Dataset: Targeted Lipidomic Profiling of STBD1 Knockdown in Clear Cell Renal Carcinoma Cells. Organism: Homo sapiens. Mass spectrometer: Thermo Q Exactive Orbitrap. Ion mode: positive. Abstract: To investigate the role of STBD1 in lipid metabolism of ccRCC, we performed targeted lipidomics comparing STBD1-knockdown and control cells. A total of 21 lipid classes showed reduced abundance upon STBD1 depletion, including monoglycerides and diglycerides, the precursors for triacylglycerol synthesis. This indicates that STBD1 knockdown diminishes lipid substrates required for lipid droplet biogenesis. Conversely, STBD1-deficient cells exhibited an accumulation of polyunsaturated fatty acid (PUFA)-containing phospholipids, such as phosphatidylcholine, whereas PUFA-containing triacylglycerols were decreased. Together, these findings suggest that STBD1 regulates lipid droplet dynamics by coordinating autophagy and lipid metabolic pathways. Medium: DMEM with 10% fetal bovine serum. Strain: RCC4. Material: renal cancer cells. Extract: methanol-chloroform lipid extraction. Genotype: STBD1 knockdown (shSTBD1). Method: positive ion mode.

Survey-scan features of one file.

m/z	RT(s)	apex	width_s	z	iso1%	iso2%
965.733	998	1.1e5	9	-	-	-
540.448	998	9.1e4	246	-	-	-
523.601	998	8.5e4	40	-	-	-
285.242	998	6.4e4	14	-	-	-
227.200	998	5.5e4	26	-	-	-
884.807	1000	6.9e5	6	1	69	-
915.778	1000	3.6e5	9	-	-	-
889.762	1000	3.5e5	9	-	-	-
858.791	1000	2.1e5	13	-	-	-
1012.925	1000	1.4e5	6	-	-	-
281.247	1000	6.6e4	26	-	-	-
718.738	1001	6.4e4	8	-	-	-
440.217	1001	5.5e4	6	-	-	-
1011.836	1003	2.5e5	8	-	-	-
589.556	1003	2.1e5	8	-	-	-
911.749	1003	2.1e5	6	-	-	-
885.731	1003	2.0e5	6	-	-	-
1064.958	1003	9.5e4	6	-	-	-
984.888	1003	7.4e4	6	-	-	-
235.206	1003	7.2e4	233	-	-	-
1040.070	1003	6.6e4	8	1	77	-
516.333	1003	6.5e4	6	-	-	-
228.196	1003	6.1e4	26	-	-	-
839.747	1005	6.0e5	7	1	63	-
591.535	1005	4.5e5	6	1	45	-
565.520	1005	3.7e5	8	1	48	-
520.538	1005	3.4e5	16	2	78	-
865.764	1005	3.4e5	7	1	63	-
526.293	1005	2.1e5	8	-	-	-
587.540	1005	1.6e5	6	-	-	-
563.505	1005	1.4e5	8	-	-	-
817.765	1005	1.3e5	7	1	56	-
1038.941	1005	1.2e5	6	-	-	-
996.894	1005	1.0e5	8	-	-	-
1024.925	1005	1.0e5	8	-	-	-
1050.942	1005	7.5e4	6	-	-	-
499.519	1005	6.6e4	6	-	-	-
341.232	1005	5.3e4	10	-	-	-
299.221	1005	5.2e4	8	-	-	-
859.717	1005	4.6e4	6	-	-	-
561.524	1006	4.7e5	8	1	45	-
929.985	1006	3.1e5	8	1	65	30
438.379	1006	2.0e5	286	-	-	-
1032.895	1006	1.7e5	13	1	64	-
468.390	1006	1.1e5	232	-	-	-
1014.886	1006	1.0e5	6	1	68	-
269.247	1006	8.0e4	19	-	-	-
223.169	1006	6.9e4	123	-	-	-
658.510	1006	6.0e4	10	-	-	-
279.159	1006	6.0e4	225	-	-	-
252.204	1006	5.1e4	53	-	-	-
494.527	1006	4.2e4	8	-	-	-
338.342	1008	7.1e5	273	-	-	-
663.454	1008	4.2e5	271	-	-	-
942.848	1008	3.7e5	10	1	80	-
294.952	1008	3.3e5	8	-	-	-
886.822	1008	3.2e5	16	1	74	-
219.210	1008	2.2e5	8	-	-	-
217.195	1008	2.0e5	11	-	-	-
250.988	1008	1.7e5	38	-	-	-
891.776	1008	1.4e5	21	-	-	-
272.970	1008	1.2e5	11	-	-	-
473.265	1008	1.0e5	16	-	-	-
496.421	1008	9.2e4	248	-	-	-
283.190	1008	8.6e4	8	-	-	-
760.585	1008	7.5e4	10	-	-	-
284.295	1008	6.0e4	224	-	-	-
502.293	1010	3.5e5	6	-	-	-
968.864	1010	2.1e5	11	1	84	-
994.879	1010	1.9e5	9	1	67	-
614.484	1010	1.0e5	241	-	-	-
766.582	1010	7.4e4	229	-	-	-
503.320	1010	4.8e4	224	-	-	-
960.896	1011	5.0e5	8	-	-	-
480.308	1011	3.9e5	6	1	35	-
925.762	1011	3.8e5	6	1	56	-
822.791	1011	3.7e5	8	1	69	-
702.542	1011	3.1e5	11	-	-	-
848.806	1011	2.6e5	9	1	68	-
967.747	1011	2.5e5	5	1	59	-
549.525	1011	2.3e5	6	-	-	-
968.000	1011	2.0e5	5	-	-	-
943.809	1011	1.8e5	11	-	-	-
1014.942	1011	1.6e5	9	-	-	-
965.870	1011	1.6e5	5	-	-	-
256.263	1011	1.3e5	222	-	-	-
964.870	1011	1.3e5	11	-	-	-
827.745	1011	1.0e5	6	-	-	-
243.123	1011	9.0e4	18	-	-	-
298.246	1011	8.0e4	54	-	-	-
285.205	1011	7.4e4	16	-	-	-
265.252	1011	7.3e4	26	-	-	-
311.222	1011	7.0e4	78	-	-	-
899.746	1012	6.2e5	6	1	50	-
895.851	1012	5.8e5	5	-	-	-
873.730	1012	3.5e5	6	-	-	-
383.331	1012	3.3e5	47	-	-	-
941.731	1012	3.0e5	6	-	-	-
341.305	1012	2.4e5	11	-	-	-
339.289	1012	2.2e5	9	-	-	-
796.775	1012	1.6e5	9	-	-	-
951.764	1012	1.4e5	6	-	-	-
416.215	1012	1.4e5	165	-	-	-
471.452	1012	8.7e4	17	-	-	-
265.216	1012	7.6e4	29	-	-	-
358.368	1012	7.3e4	14	-	-	-
239.164	1012	7.2e4	11	-	-	-
536.577	1012	7.1e4	8	-	-	-
267.232	1012	6.5e4	34	-	-	-
892.784	1014	5.8e4	9	-	-	-
283.175	1014	5.6e4	235	-	-	-
961.819	1016	3.5e5	9	1	71	-
917.793	1016	3.0e5	6	1	77	-
987.836	1016	2.5e5	6	1	61	-
895.808	1016	9.9e4	11	-	-	-
874.822	1016	6.7e4	13	-	-	-
949.820	1017	2.3e5	7	1	63	-
1013.851	1017	1.8e5	8	1	67	-
281.248	1017	6.5e4	206	-	-	-
829.799	1017	5.3e4	19	-	-	-
336.326	1017	5.0e4	24	-	-	-
219.211	1017	4.5e4	33	-	-	-
275.277	1017	3.7e4	75	-	-	-
239.200	1017	3.5e4	74	-	-	-
271.190	1017	3.2e4	13	-	-	-
871.772	1019	6.7e5	7	1	54	24
888.838	1019	6.7e5	10	1	72	-
591.571	1019	5.9e5	7	1	38	11
845.796	1019	5.5e5	7	1	67	-
920.901	1019	4.5e5	5	1	66	-
1034.911	1019	3.5e5	8	1	74	-
878.853	1019	3.5e5	5	-	-	-
970.879	1019	3.0e5	7	1	57	-
893.795	1019	2.0e5	11	1	56	-
593.551	1019	1.7e5	7	-	-	-
591.537	1019	1.5e5	8	-	-	-
565.519	1019	1.1e5	7	-	-	-
926.853	1019	9.6e4	7	1	55	-
283.227	1019	7.8e4	91	-	-	-
1061.930	1019	6.5e4	11	-	-	-
1039.867	1019	6.3e4	8	-	-	-
952.869	1019	5.5e4	7	-	-	-
255.195	1019	5.2e4	263	-	-	-
1060.927	1019	5.2e4	14	-	-	-
285.242	1019	4.8e4	211	-	-	-
391.342	1019	4.5e4	37	-	-	-
223.205	1019	4.0e4	8	-	-	-
872.815	1019	3.9e4	6	-	-	-
408.369	1019	3.4e4	187	-	-	-
996.894	1020	8.6e4	11	1	100	-
575.504	1020	8.0e4	8	-	-	-
241.216	1020	6.2e4	76	-	-	-
665.461	1020	5.2e4	209	-	-	-
517.336	1020	3.5e4	209	-	-	-
969.824	1020	2.9e4	8	-	-	-
295.956	1020	2.5e4	8	-	-	-
974.911	1024	4.1e5	6	1	56	-
914.852	1024	3.2e5	8	1	64	-
1042.973	1024	1.9e5	5	1	73	32
659.597	1024	1.8e5	6	-	-	-
954.795	1024	1.3e5	5	-	-	-
1029.962	1024	1.1e5	13	-	-	-
556.443	1024	1.0e5	248	-	-	-
919.807	1024	1.0e5	14	1	73	-
313.237	1024	5.1e4	243	-	-	-
358.368	1024	3.6e4	190	-	-	-
280.264	1024	3.4e4	203	-	-	-
976.926	1025	6.0e5	6	1	66	-
633.582	1025	5.4e5	6	1	53	-
1016.957	1025	4.9e5	6	1	70	34
962.911	1025	3.6e5	6	1	79	-
966.885	1025	3.4e5	8	1	85	-
1002.942	1025	3.4e5	6	1	85	-
855.778	1025	3.3e5	8	1	71	-
876.838	1025	3.2e5	8	1	81	-
480.309	1025	2.4e5	6	-	-	-
989.851	1025	2.0e5	8	1	79	-
327.253	1025	1.5e5	259	1	28	-
631.566	1025	1.4e5	8	1	42	-
730.574	1025	1.2e5	8	-	-	-
972.843	1025	1.0e5	6	-	-	-
271.227	1025	1.0e5	246	-	-	-
971.841	1025	9.7e4	8	-	-	-
603.571	1025	9.4e4	5	-	-	-
286.238	1025	9.0e4	69	-	-	-
751.563	1025	8.7e4	230	-	-	-
299.221	1025	7.9e4	23	-	-	-
242.120	1025	5.9e4	29	-	-	-
227.128	1025	4.8e4	49	-	-	-
786.601	1025	4.4e4	19	-	-	-
214.253	1025	4.2e4	36	-	-	-
213.112	1025	4.0e4	39	-	-	-
432.238	1025	3.9e4	105	-	-	-
610.185	1025	3.9e4	39	-	-	-
615.488	1025	3.8e4	208	-	-	-
233.190	1025	3.7e4	70	-	-	-
211.133	1025	3.4e4	8	-	-	-
292.227	1025	2.9e4	13	-	-	-
950.910	1027	6.9e5	6	1	67	23
922.876	1027	6.6e5	10	1	59	-
